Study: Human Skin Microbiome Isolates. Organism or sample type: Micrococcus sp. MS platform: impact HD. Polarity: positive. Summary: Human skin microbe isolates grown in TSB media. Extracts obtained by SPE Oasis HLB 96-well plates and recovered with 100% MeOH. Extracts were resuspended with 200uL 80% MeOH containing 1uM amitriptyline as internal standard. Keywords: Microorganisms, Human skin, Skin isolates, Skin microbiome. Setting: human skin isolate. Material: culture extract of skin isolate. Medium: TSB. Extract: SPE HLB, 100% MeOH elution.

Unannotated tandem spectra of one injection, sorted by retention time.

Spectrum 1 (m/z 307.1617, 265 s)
#m/z,Height %
93.040,12
126.025,21
129.012,15
143.029,45
147.057,34
159.059,22
161.074,25
172.068,23
173.075,72
177.107,33
187.093,61
189.109,100
190.111,20
201.109,66
203.126,35
204.133,15
243.159,28
307.162,13

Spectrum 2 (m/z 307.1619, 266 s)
#m/z,Height %
126.024,18
130.977,27
143.029,46
147.058,34
148.990,31
159.058,27
161.074,30
172.068,27
173.076,56
174.077,13
177.106,22
187.092,54
189.109,100
201.108,72
202.114,19
243.160,51
244.162,16
258.184,27

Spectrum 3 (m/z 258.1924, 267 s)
#m/z,Height %
71.052,9
81.002,8
83.017,17
98.031,100
98.947,8
99.015,23
100.047,76
101.032,9
111.017,35
126.030,36
127.013,7
127.035,8
128.046,29
130.976,65
148.989,34
167.001,19
223.035,5
229.045,6

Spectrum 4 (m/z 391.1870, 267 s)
#m/z,Height %
154.994,5
195.029,3
195.066,3
211.062,28
212.065,4
227.058,7
303.094,3
318.119,10
319.122,2
335.122,19
336.125,4
359.160,40
360.163,11
361.160,3
374.184,81
375.187,23
376.184,6
391.187,100

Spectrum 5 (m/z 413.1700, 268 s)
#m/z,Height %
98.955,2
130.975,1
148.990,2
154.989,3
185.052,3
211.058,1
213.048,3
214.038,3
215.008,1
215.040,1
216.036,2
253.024,1
266.115,11
267.114,2
335.128,2
374.185,1
391.185,5
413.170,100

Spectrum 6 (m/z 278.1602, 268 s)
#m/z,Height %
130.978,6
148.063,5
148.990,7
149.074,7
150.997,16
166.027,9
167.000,8
169.012,35
183.025,8
197.044,11
211.062,13
223.045,6
239.043,8
251.049,6
251.082,11
269.058,15
273.093,6
278.159,100

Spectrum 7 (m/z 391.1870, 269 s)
#m/z,Height %
154.994,6
195.029,3
195.066,3
211.062,30
212.065,4
227.058,8
303.094,4
318.118,12
319.122,3
335.122,20
336.125,4
359.160,46
360.162,12
361.161,3
374.184,88
375.187,24
376.183,6
391.187,100

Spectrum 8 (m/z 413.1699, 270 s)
#m/z,Height %
98.955,1
110.044,1
148.992,2
154.987,3
185.051,2
186.053,1
187.008,1
211.062,1
213.047,1
223.033,2
248.105,1
266.118,10
267.119,1
278.166,1
374.182,2
391.188,4
392.191,1
413.170,100

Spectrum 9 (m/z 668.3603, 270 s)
#m/z,Height %
278.161,100
279.163,15
280.176,30
281.179,5
413.169,9

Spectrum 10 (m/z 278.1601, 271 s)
#m/z,Height %
81.038,5
91.024,9
105.041,4
117.043,4
119.061,4
137.973,4
148.992,4
166.027,8
184.007,6
191.068,5
201.024,3
233.115,3
269.058,4
278.160,100

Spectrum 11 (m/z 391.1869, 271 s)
#m/z,Height %
126.996,3
154.994,6
195.029,3
195.066,3
211.061,31
212.066,4
227.057,8
303.095,4
318.119,11
335.122,19
336.125,4
359.159,40
360.162,10
374.183,85
375.187,23
376.186,7
391.187,100

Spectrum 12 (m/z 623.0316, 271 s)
#m/z,Height %
289.932,5
331.945,11
351.953,8
353.949,5
393.964,19
413.971,13
415.967,11
455.983,18
457.980,6
475.990,20
477.985,34
540.004,92
541.005,9
558.014,29
623.031,100

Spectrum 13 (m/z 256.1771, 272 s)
#m/z,Height %
71.052,9
83.018,4
98.031,100
98.945,4
99.015,37
100.047,16
101.031,5
109.000,6
111.016,10
115.030,4
126.029,57
127.013,19
128.044,6
130.976,29
148.989,24
167.002,10
187.009,5

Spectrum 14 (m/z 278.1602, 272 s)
#m/z,Height %
81.038,7
130.975,5
164.086,5
166.026,15
167.031,6
191.063,6
218.093,10
278.160,100

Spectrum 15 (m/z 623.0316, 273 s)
#m/z,Height %
289.931,6
331.944,9
351.952,7
353.948,4
393.964,19
413.971,12
415.966,11
455.984,15
457.980,5
475.990,21
477.986,37
540.004,89
541.006,9
558.014,27
623.031,100

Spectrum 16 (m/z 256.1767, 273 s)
#m/z,Height %
81.001,4
98.031,100
99.015,49
99.034,10
100.047,5
109.002,5
111.017,3
126.029,30
127.013,7
130.977,13
148.990,19
166.957,7
167.001,10

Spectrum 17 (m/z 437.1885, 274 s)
#m/z,Height %
397.174,100
398.177,25
399.175,4
415.184,24
416.189,5
437.188,82

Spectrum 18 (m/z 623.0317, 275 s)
#m/z,Height %
289.931,6
331.944,9
333.941,5
351.952,9
375.191,6
393.964,19
397.176,7
413.970,12
415.966,11
455.983,17
457.980,6
475.989,21
477.985,34
540.004,92
541.009,9
558.015,27
590.272,7
623.032,100

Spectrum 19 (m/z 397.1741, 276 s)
#m/z,Height %
375.192,1
397.174,100

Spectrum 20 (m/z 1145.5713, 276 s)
#m/z,Height %
397.174,100
398.178,24
399.175,7
415.186,21
416.189,5
771.375,9
772.378,4

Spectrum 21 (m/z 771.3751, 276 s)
#m/z,Height %
397.174,100
398.178,26
399.175,7
415.185,23
416.189,6
590.272,7
590.774,6
591.274,3

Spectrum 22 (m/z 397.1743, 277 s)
#m/z,Height %
375.188,1
397.174,100

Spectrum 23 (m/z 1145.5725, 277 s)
#m/z,Height %
397.174,100
398.178,23
399.175,7
415.185,21
416.189,5
771.374,9
772.378,5

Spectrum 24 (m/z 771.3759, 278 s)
#m/z,Height %
397.174,100
398.178,26
399.175,7
415.185,23
416.189,6
590.272,6
590.774,5

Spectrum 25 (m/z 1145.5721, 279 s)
#m/z,Height %
397.175,100
398.178,24
399.175,7
415.186,22
416.189,5
771.375,7
772.377,3

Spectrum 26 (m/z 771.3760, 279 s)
#m/z,Height %
397.174,100
398.178,24
399.175,7
415.185,22
416.190,6

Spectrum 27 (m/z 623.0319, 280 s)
#m/z,Height %
287.935,4
289.931,7
329.949,4
331.944,11
351.953,8
353.947,5
373.958,4
393.964,22
413.970,13
415.968,13
455.983,18
457.979,7
475.990,21
477.985,37
540.004,95
541.006,11
558.014,31
623.031,100

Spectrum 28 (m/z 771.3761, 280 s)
#m/z,Height %
397.174,100
398.177,22
399.174,6
415.185,22
416.192,3

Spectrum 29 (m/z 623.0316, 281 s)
#m/z,Height %
269.925,5
289.932,6
290.917,4
331.944,11
351.951,8
353.946,5
373.958,5
393.964,22
413.971,14
415.966,13
455.983,20
457.980,6
475.990,19
477.985,37
540.004,96
541.006,9
558.015,31
623.031,100

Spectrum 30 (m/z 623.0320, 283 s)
#m/z,Height %
125.966,4
269.925,4
289.932,6
290.915,5
331.943,11
351.952,11
353.948,5
393.964,22
413.970,14
415.966,14
455.983,21
457.980,7
475.990,19
477.986,40
540.004,97
541.007,11
558.016,31
623.032,100
